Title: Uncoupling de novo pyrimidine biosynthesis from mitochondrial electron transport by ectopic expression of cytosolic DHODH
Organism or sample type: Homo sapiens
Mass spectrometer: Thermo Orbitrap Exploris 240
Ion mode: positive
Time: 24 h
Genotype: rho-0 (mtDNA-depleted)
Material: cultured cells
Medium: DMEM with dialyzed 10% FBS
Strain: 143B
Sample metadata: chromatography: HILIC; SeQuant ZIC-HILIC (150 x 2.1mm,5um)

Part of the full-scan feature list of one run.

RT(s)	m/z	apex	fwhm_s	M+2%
1019	195.123	6.2e5	497	-
1019	239.149	3.9e5	495	-
1019	550.869	1.4e5	62	-
1019	213.095	9.9e4	84	-
1020	257.153	1.3e5	70	-
1020	596.821	6.7e4	83	-
1020	388.182	6.0e4	47	-
1021	279.960	9.2e4	98	-
1021	308.091	7.0e4	77	-
1021	296.971	6.2e4	72	-
1023	438.856	5.9e4	132	-
1024	148.097	1.2e5	223	-
1024	115.964	7.5e4	137	-
1025	123.040	1.8e5	126	-
1025	195.088	1.7e5	104	-
1025	139.018	1.0e5	150	-
1025	106.086	5.9e4	182	-
1026	273.955	9.6e4	76	-
1027	255.945	2.3e5	81	-
1028	220.935	1.0e6	27	-
1029	212.099	2.2e5	5	-
1032	220.935	1.1e6	8	-
1032	277.927	1.3e5	107	-
1033	212.089	8.8e4	49	-
1033	157.988	7.1e4	120	-
1035	434.846	6.6e4	112	-
1036	107.070	7.0e4	155	-
1036	299.909	5.7e4	79	-
1037	156.991	1.1e5	178	-
1037	212.101	8.3e4	14	-
1037	842.119	6.4e4	9	-
1038	100.039	1.3e5	216	-
1038	841.868	1.5e5	7	-
1038	841.702	1.1e5	7	-
1038	295.937	8.3e4	98	-
1038	841.618	7.9e4	10	-
1038	777.110	5.6e4	7	-
1039	841.785	1.0e5	9	-
1039	777.264	7.1e4	5	-
1042	212.098	2.1e5	4	-
1042	428.276	1.2e5	73	-
1043	212.102	6.4e4	22	-
1047	340.268	3.8e5	25	-
1049	276.931	6.4e4	123	-
1050	220.133	3.1e5	34	-
1050	234.185	1.7e5	27	-
1050	161.096	1.2e5	32	-
1050	293.222	8.6e4	23	-
1051	104.071	9.1e5	174	-
1052	243.207	7.6e4	29	-
1052	194.154	7.0e4	43	-
1052	117.066	5.8e4	171	-
1053	290.269	7.7e4	17	-
1053	99.055	6.6e4	265	-
1053	212.164	5.6e4	51	-
1054	278.203	9.9e4	23	-
1055	331.002	1.1e5	24	-
1055	372.066	6.1e4	19	-
1055	264.253	5.5e4	51	-
1056	327.008	3.8e5	25	96
1056	304.248	1.3e5	13	-
1056	374.063	6.6e4	18	-
1056	287.222	6.4e4	21	-
1057	410.041	1.2e5	124	-
1057	298.249	5.8e4	23	-
1057	332.280	5.6e4	15	-
1058	259.190	8.4e4	15	-
1058	288.253	5.7e4	38	-
1059	223.181	1.9e5	36	-
1059	197.129	1.7e5	23	-
1059	253.191	7.5e4	27	-
1059	316.188	7.3e4	39	-
1060	228.196	2.8e5	48	-
1060	199.169	1.7e5	26	-
1060	316.285	1.5e5	20	-
1060	278.211	7.7e4	21	-
1060	361.343	6.7e4	12	-
1060	222.149	5.9e4	18	-
1061	388.227	1.0e5	18	-
1061	235.181	7.3e4	23	-
1061	96.957	6.3e4	126	-
1063	280.162	1.3e5	14	-
1063	298.274	9.2e4	18	-
1064	324.217	2.3e5	16	-
1064	232.181	1.2e5	22	-
1064	209.154	9.6e4	29	-
1065	149.023	2.2e5	15	-
1065	102.128	1.1e5	264	-
1065	236.201	8.4e4	20	-
1066	279.159	7.1e5	15	-
1066	209.173	2.6e5	24	-
1066	238.180	1.4e5	31	-
1066	258.243	1.1e5	20	-
1066	181.134	1.0e5	27	-
1066	103.087	8.0e4	7	-
1067	87.092	6.9e4	102	-
1067	205.086	6.5e4	16	-
1067	245.201	6.1e4	19	-
1068	275.176	2.6e5	15	-
1068	225.196	2.3e5	46	-
